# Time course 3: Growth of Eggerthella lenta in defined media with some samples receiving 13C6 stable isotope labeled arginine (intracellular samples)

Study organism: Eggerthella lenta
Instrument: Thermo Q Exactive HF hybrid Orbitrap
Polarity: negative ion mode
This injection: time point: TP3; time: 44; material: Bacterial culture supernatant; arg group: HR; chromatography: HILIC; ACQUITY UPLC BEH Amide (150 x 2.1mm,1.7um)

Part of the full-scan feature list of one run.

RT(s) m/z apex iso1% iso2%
494 325.9565 2.1e4 - -
494 247.9903 1.8e4 - -
494 158.9391 1.7e4 - -
494 354.0241 1.6e4 - -
494 407.0228 1.4e4 - -
494 234.9658 1.4e4 - -
494 248.9220 1.9e5 9 -
494 111.0200 1.2e5 - -
494 202.9291 5.6e4 - -
494 171.9470 3.7e4 - -
494 263.9816 3.2e4 - -
494 221.9029 2.8e4 - -
494 204.9322 2.1e4 - -
494 182.0571 1.9e4 - -
494 131.0907 1.7e4 - -
494 243.9238 1.7e4 - -
494 89.0052 1.4e4 - -
494 246.9274 1.3e4 - -
495 265.9820 1.9e4 - -
495 312.9562 1.8e4 - -
496 143.9157 1.7e4 - -
497 159.0776 3.0e4 - -
497 274.8912 1.7e4 - -
497 146.9387 1.8e5 4 -
497 316.9095 3.9e4 - -
497 240.8711 2.3e4 - -
497 331.9692 2.2e4 - -
497 238.8702 1.7e4 - -
497 237.8714 1.6e4 - -
497 275.8800 1.3e4 - -
498 177.9032 1.0e5 - -
498 223.9087 8.0e4 - -
498 146.9324 2.3e4 - -
498 115.9167 2.0e4 - -
499 129.9758 1.4e5 - -
499 299.9192 7.8e4 14 -
499 115.9159 2.2e4 - -
499 353.9510 2.0e4 - -
499 256.8465 1.6e4 - -
499 196.9028 1.5e4 - -
500 273.8912 7.5e4 - -
500 219.9553 4.1e4 - -
500 232.9449 1.3e4 - -
500 178.1100 4.1e4 - -
500 231.9454 1.8e4 - -
500 116.9319 1.5e4 - -
500 137.8919 1.4e4 - -
501 197.9632 6.1e4 - -
501 135.8948 3.1e4 - -
501 245.1145 2.8e4 - -
501 285.9088 2.5e4 - -
501 101.9809 1.5e4 - -
501 200.8591 1.4e4 - -
502 115.9250 2.8e4 - -
502 147.9630 1.8e4 - -
502 146.9721 1.5e4 - -
502 212.9109 1.5e4 - -
503 387.1148 4.6e4 - -
503 404.1049 3.2e4 - -
503 115.9254 2.3e4 - -
503 129.9758 1.9e5 - -
503 312.8364 1.8e4 - -
503 144.9433 1.8e4 - -
503 174.8872 1.4e4 - -
505 209.9191 1.5e4 - -
505 325.0174 1.5e4 - -
505 317.0992 4.5e4 - -
505 255.8224 4.1e4 - -
505 180.8997 3.9e4 - -
505 335.8913 3.3e4 - -
505 153.8686 2.5e4 - -
505 317.8304 2.2e4 - -
505 136.9098 1.7e4 - -
505 349.8677 1.6e4 - -
505 167.8368 1.4e4 - -
505 343.8939 1.4e4 - -
506 136.8917 8.6e4 - -
506 294.8312 2.6e4 - -
506 265.8512 2.4e4 - -
506 328.9042 2.2e4 - -
506 325.8624 2.1e4 - -
506 159.8869 1.6e4 - -
506 259.8164 1.5e4 - -
506 237.8977 1.4e4 - -
506 229.8744 1.4e4 - -
507 119.9470 6.7e4 - -
507 180.9731 4.1e4 - -
507 187.8611 2.8e4 - -
507 264.8820 2.3e4 - -
507 260.9164 2.0e4 - -
507 367.9069 1.9e4 - -
507 170.8709 1.8e4 - -
507 197.8900 1.6e4 - -
507 132.9002 1.5e4 - -
507 254.9268 1.4e4 - -
507 252.9037 1.3e4 - -
508 129.9758 2.0e5 - -
508 130.0510 1.4e5 - -
508 132.8679 8.6e4 - -
508 258.9160 7.8e4 - -
508 207.9187 4.2e4 - -
508 394.8911 3.5e4 - -
508 316.9480 2.4e4 - -
508 144.8931 1.9e4 - -
508 275.9063 1.8e4 - -
508 112.9647 1.7e4 - -
508 168.8363 1.6e4 - -
508 104.9539 1.5e4 - -
508 221.8425 1.5e4 - -
508 332.8698 1.4e4 - -
508 202.9067 1.4e4 - -
509 96.9697 1.4e5 - -
509 326.9036 5.6e4 - -
509 248.9605 4.8e4 - -
509 229.9011 4.0e4 - -
509 102.9569 3.7e4 - -
509 257.8194 3.6e4 - -
509 136.8631 2.4e4 - -
509 243.8995 2.1e4 - -
509 386.8417 1.7e4 - -
509 169.8341 1.5e4 - -
509 146.9982 2.8e4 - -
509 170.8333 2.4e4 - -
509 408.8236 1.7e4 - -
509 215.8687 1.4e4 - -
510 164.9570 5.7e4 - -
510 134.8651 5.5e4 - -
510 164.0388 4.5e4 - -
510 196.8948 3.3e4 - -
510 315.8335 2.2e4 - -
510 232.0263 1.5e4 - -
511 101.9338 1.3e5 - -
511 102.0197 1.2e5 - -
511 215.8769 6.5e4 - -
511 90.9871 5.2e4 - -
511 214.8799 4.4e4 - -
511 148.0438 4.2e4 - -
511 165.8945 2.8e4 - -
511 119.9076 2.8e4 - -
511 199.8511 2.7e4 - -
511 160.8421 2.2e4 - -
511 178.9033 1.9e4 - -
511 224.9086 1.9e4 - -
511 162.8391 1.8e4 - -
511 115.9160 1.8e4 - -
511 239.9033 1.7e4 - -
511 135.0107 1.6e4 - -
511 267.8483 1.6e4 - -
511 219.8455 1.6e4 - -
511 191.9324 1.6e4 - -
511 234.8723 1.5e4 - -
511 240.9111 1.3e4 - -
511 225.8975 1.3e4 - -
512 213.0494 1.7e5 - -
512 213.8799 1.7e5 - -
512 163.8974 8.6e4 - -
512 230.0395 5.8e4 - -
512 281.0368 3.5e4 - -
512 192.9002 3.1e4 - -
512 244.9869 3.1e4 - -
512 150.0786 3.0e4 - -
512 127.0514 2.9e4 - -
512 189.8581 2.4e4 - -
512 203.0207 2.3e4 - -
512 290.9923 2.1e4 - -
512 265.0209 2.0e4 - -
512 284.9797 1.7e4 - -
512 349.0245 1.5e4 - -
512 189.9317 1.3e4 - -
512 216.8767 1.5e4 - -
515 240.0103 9.7e4 9 -
515 90.9879 5.4e4 - -
515 91.0204 5.1e4 - -
515 272.0866 3.1e4 - -
515 362.8758 3.1e4 - -
515 249.9424 2.7e4 - -
515 115.9448 2.0e4 - -
515 258.0807 1.5e4 - -
515 327.9937 1.5e4 - -
515 200.0234 1.5e4 - -
515 324.9869 1.4e4 - -
515 299.0475 1.9e5 - -
515 233.9301 1.8e5 8 -
515 367.0332 1.4e5 - -
515 262.9977 1.3e5 - -
515 159.9707 1.3e5 - -
515 245.9634 1.2e5 16 -
515 211.9895 1.2e5 - -
515 188.9417 1.1e5 21 -
515 223.9943 1.1e5 - -
515 161.9940 1.1e5 - -
515 290.9690 1.0e5 - -
515 141.9602 9.8e4 - -
515 298.9741 8.8e4 - -
515 186.9340 8.6e4 - -
515 341.9997 7.1e4 - -
515 209.0779 7.1e4 - -
515 368.0402 7.1e4 - -
515 436.0277 7.0e4 - -
515 185.9474 6.9e4 - -
515 376.9904 6.5e4 - -
515 390.8707 5.9e4 - -
515 202.0123 5.8e4 - -
515 193.9313 5.2e4 - -
515 216.0674 4.5e4 - -
515 247.0340 4.3e4 - -
515 297.9662 4.3e4 - -
515 304.0006 4.2e4 - -
515 78.9591 4.1e4 - -
515 291.9818 3.5e4 - -
515 142.9440 3.5e4 - -
515 370.0405 3.5e4 - -
515 494.0591 3.1e4 - -
515 411.9827 3.0e4 - -
515 143.9520 2.9e4 - -
515 300.9715 2.8e4 - -
515 330.9849 2.7e4 - -
515 307.0077 2.7e4 - -
515 312.9988 2.5e4 - -
515 257.9952 2.5e4 - -
515 259.9948 2.4e4 - -
515 426.0725 2.4e4 - -
515 104.3348 2.2e4 - -
515 504.0151 2.2e4 - -
515 277.9206 2.1e4 - -
515 165.0193 2.1e4 - -
515 103.7372 2.0e4 - -
515 147.0299 2.0e4 - -
515 378.9910 2.0e4 - -
515 471.0198 2.0e4 - -
515 278.0006 1.9e4 - -
515 393.9806 1.9e4 - -
515 114.9493 1.9e4 - -
515 299.9634 1.8e4 - -
515 290.0372 1.7e4 - -
515 160.9709 1.7e4 - -
515 201.9339 1.5e4 - -
515 100.9532 1.5e4 - -
515 301.9371 1.5e4 - -
515 435.0221 1.4e4 - -
516 203.9604 1.7e5 - -
516 350.0062 1.3e5 - -
516 72.0091 1.0e5 - -
516 242.9690 6.2e4 - -
516 149.0455 3.8e4 - -
516 312.9511 3.7e4 - -
516 189.9403 3.2e4 - -
516 389.0143 3.1e4 - -
516 438.0286 2.6e4 - -
516 258.9792 2.4e4 - -
516 212.9895 1.7e4 - -
516 84.9388 1.4e4 - -
516 61.2413 1.4e4 - -
517 118.9269 5.3e4 - -
517 157.9313 4.8e4 - -
517 231.9182 4.6e4 - -
517 231.9210 4.0e4 - -
517 187.9576 3.7e4 - -
517 246.9616 3.4e4 - -
517 360.9746 2.3e4 - -
517 184.9634 1.9e4 - -
517 325.9931 1.7e4 - -
517 428.9617 1.6e4 - -
517 359.9679 1.6e4 - -
517 231.1230 1.5e4 - -
517 231.9957 7.5e4 - -
517 61.9971 4.4e4 - -
517 203.9367 4.0e4 - -
517 307.9977 3.3e4 - -
517 61.9874 3.1e4 - -
517 163.9910 3.0e4 - -
517 212.1306 1.8e4 - -
517 231.9059 1.6e4 - -
517 195.9285 1.5e4 - -
517 187.9891 1.5e4 - -
517 146.9688 1.5e4 - -
518 248.9220 1.9e5 - -
518 243.9531 6.4e4 - -
518 196.9762 4.4e4 - -
518 231.8706 3.3e4 - -
518 100.9261 3.2e4 - -
518 221.9029 2.1e4 - -
518 204.9322 2.0e4 - -
518 257.0004 1.8e4 - -
518 251.9662 1.6e4 - -
518 148.9187 1.3e4 - -
519 148.9702 2.4e4 - -
519 271.9479 2.4e4 - -
519 154.9283 1.6e4 - -
519 220.9505 1.5e4 - -
520 249.9659 2.5e4 - -
520 317.9532 2.4e4 - -
520 61.9895 1.5e4 - -
520 134.8947 1.9e5 - -
520 129.9758 9.9e4 - -
520 136.8916 6.2e4 - -
520 201.9062 6.2e4 11 -
520 273.8912 6.0e4 - -
520 161.9137 3.5e4 - -
520 258.9160 3.3e4 - -
520 180.9732 2.4e4 - -
520 102.9569 2.4e4 - -
520 121.9440 2.0e4 - -
520 184.9160 2.0e4 - -
520 339.9353 1.8e4 - -
520 285.9088 1.7e4 - -
520 294.8311 1.6e4 - -
520 115.9156 1.5e4 - -
520 131.0462 1.4e4 - -
520 101.9809 1.4e4 - -
520 274.8911 1.3e4 - -
521 316.9094 3.4e4 - -
521 207.9186 2.3e4 - -
521 326.9037 2.3e4 - -
521 180.8997 2.0e4 - -
521 136.8630 1.4e4 - -
521 170.8333 1.3e4 - -
522 273.0707 3.0e4 - -
522 238.8702 1.7e4 - -
522 189.8582 1.4e4 - -
522 196.9032 1.3e4 - -
523 213.8799 1.7e5 - -
523 214.0334 1.0e5 11 -
523 231.0236 1.0e5 - -
523 245.9709 9.1e4 - -
523 151.0626 7.7e4 - -
523 215.8768 6.7e4 - -
523 236.0153 6.6e4 - -
523 102.0561 5.4e4 - -
523 315.0813 5.3e4 - -
523 132.8679 4.8e4 - -
523 168.0277 4.3e4 - -
523 266.0049 4.0e4 - -
523 214.8798 3.7e4 - -
523 285.9639 3.1e4 - -
523 286.9741 2.9e4 - -
523 199.8511 2.8e4 - -
523 146.9324 2.5e4 - -
523 183.9707 2.3e4 - -
523 229.9012 2.3e4 - -
523 335.8913 2.0e4 - -
523 249.9223 1.9e4 - -
523 153.8686 1.9e4 - -
523 201.9816 1.9e4 - -
523 225.9868 1.5e4 - -
523 235.9419 1.5e4 - -
523 315.8334 1.4e4 - -
523 247.9710 1.4e4 - -
523 265.8512 1.3e4 - -
523 177.9032 8.4e4 - -
523 160.9355 6.2e4 - -
523 134.8652 3.3e4 - -
523 171.9106 2.3e4 - -
523 192.9002 2.1e4 - -
523 240.8711 1.9e4 - -
523 98.9491 1.9e4 - -
523 244.0229 1.5e4 - -
523 128.0085 1.4e4 - -
523 178.9032 1.4e4 - -
523 159.8868 1.3e4 - -
524 349.1438 4.8e4 - -
524 119.9075 2.2e4 - -
524 158.9391 1.3e4 - -
525 327.1620 3.5e4 - -
525 529.1370 1.7e4 - -
526 217.0301 1.5e5 - -
526 382.2033 1.3e5 - -
526 596.2602 1.2e5 17 32
526 235.0406 1.1e5 - -
526 242.1010 1.0e5 - -
526 359.2181 7.9e4 - -
526 586.3048 7.6e4 - -
526 377.1866 7.6e4 - -
526 461.1497 7.0e4 - -
526 363.2290 5.4e4 - -
526 378.1899 4.4e4 - -
526 237.0840 4.4e4 - -
526 354.2011 4.0e4 - -
526 595.2573 3.4e4 - -
526 366.0388 2.9e4 - -
526 90.3083 2.9e4 - -
526 274.0138 2.0e4 - -
526 244.1013 2.0e4 - -
526 365.0477 1.9e4 - -
526 468.1844 1.8e4 - -
526 84.0091 1.8e4 - -
526 188.8877 1.8e4 - -
526 328.0394 1.7e4 - -
526 384.2038 1.7e4 - -
526 590.2395 1.7e4 - -
526 188.9458 1.6e4 - -
526 463.1504 1.5e4 - -
526 116.9957 1.4e4 - -
526 215.0820 1.4e4 - -
526 234.0372 1.3e4 - -
526 129.9363 1.7e5 - -
526 181.1056 1.4e5 - -
526 294.1016 9.8e4 - -
526 362.2208 7.0e4 - -
526 163.0820 5.7e4 - -
